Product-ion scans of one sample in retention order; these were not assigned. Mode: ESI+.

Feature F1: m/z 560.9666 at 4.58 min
strong (>30%): 110.0711 129.1014 159.0904 166.0586 188.0690 205.0960 237.1331
medium (5-30%): 120.0798 136.0733 146.0609 185.0896 189.0742 199.1075 201.1209 209.1375 213.0859 350.2162 356.1361

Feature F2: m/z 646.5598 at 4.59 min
strong (>30%): 110.0690 120.0778 129.0993 206.0944 207.1077 251.1153
medium (5-30%): 104.0500 136.0719 171.1079 173.1221 175.1138 209.0957 230.1440 233.1586 252.1170 261.1528 266.1177 279.1093

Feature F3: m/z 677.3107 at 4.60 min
strong (>30%): 110.0681 129.0987 136.0728 159.0727 192.0708 203.1310 209.0968 212.0967 213.0805 237.1194 290.1621 308.1618 440.6747 476.1898 538.2159 669.2478 670.2596
medium (5-30%): 265.1098

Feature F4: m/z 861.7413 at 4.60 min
strong (>30%): 120.0781 129.1002 187.0981 201.1172 230.1458 251.1143 279.1080
medium (5-30%): 104.0507 132.0780 173.1257 199.1033 206.0940 226.1487 252.1201 258.1011 348.1780 479.2219 861.7423

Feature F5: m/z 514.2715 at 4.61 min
strong (>30%): 120.0779 129.0992 143.0790 169.1289 175.1138 185.0875 201.1166 213.0816
medium (5-30%): 110.0684 127.0842 155.0767 159.0866 173.1245 183.1063 217.0782 230.1432 284.1539 304.1545

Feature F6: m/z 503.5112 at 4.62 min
strong (>30%): 129.0963 169.1255 175.1098 217.0718
medium (5-30%): 127.0800 141.0585 155.0733 187.0989 189.0784 197.1200 198.0772 216.1233 230.1384 242.1376 284.1478 304.1465 330.1496 413.1851

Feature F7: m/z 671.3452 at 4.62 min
strong (>30%): 110.0655 120.0733 127.0798 129.0959 136.0702 155.0737 169.1261 171.1057 173.1166 175.1071 177.0942 197.1182 198.0783 199.0993 201.1131 226.1021 413.1841 661.3299

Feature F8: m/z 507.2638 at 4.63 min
strong (>30%): 127.0812 129.0962 155.0729 169.1255
medium (5-30%): 110.0645 120.0764 131.0730 143.1120 171.1036 175.1089 197.1169 201.1134 215.1291 217.0708 230.1373 242.1389 284.1479 330.1523

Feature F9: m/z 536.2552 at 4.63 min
strong (>30%): 120.0755 206.0902 251.1099 446.2398
medium (5-30%): 104.0482 129.0965 147.1055 171.1042 181.0887 199.0982 207.0991 233.1535 248.1488 252.1125 279.1026 282.1309 349.1914 447.2417

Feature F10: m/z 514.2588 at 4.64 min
strong (>30%): 127.0808 129.0956 136.0719 169.1257 201.1122 213.0752 228.1266
medium (5-30%): 110.0645 120.0747 143.0758 147.1078 159.0814 215.0915 229.1027 230.1390 235.1104 284.1406 301.1734

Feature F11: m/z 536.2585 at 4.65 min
strong (>30%): 120.0756 206.0903 251.1099 446.2399
medium (5-30%): 104.0481 129.0961 147.1062 171.1043 181.0886 199.0983 207.0994 233.1539 248.1489 252.1121 279.1030 282.1313 349.1913 447.2422

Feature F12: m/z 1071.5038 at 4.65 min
strong (>30%): 446.2401 1071.5051
medium (5-30%): 248.1494 251.1100 279.1016 282.1300 392.1805 428.2293 447.2409 461.1978 593.2985 608.2571 680.3298
weak (<5%): 330.1623 348.1205 479.2102 495.1855 594.3020

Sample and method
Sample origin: Homo sapiens
Instrument: maXis
Preparation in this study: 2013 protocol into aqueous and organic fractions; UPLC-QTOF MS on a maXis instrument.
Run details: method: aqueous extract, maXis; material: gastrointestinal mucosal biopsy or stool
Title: Human dataset
Accession: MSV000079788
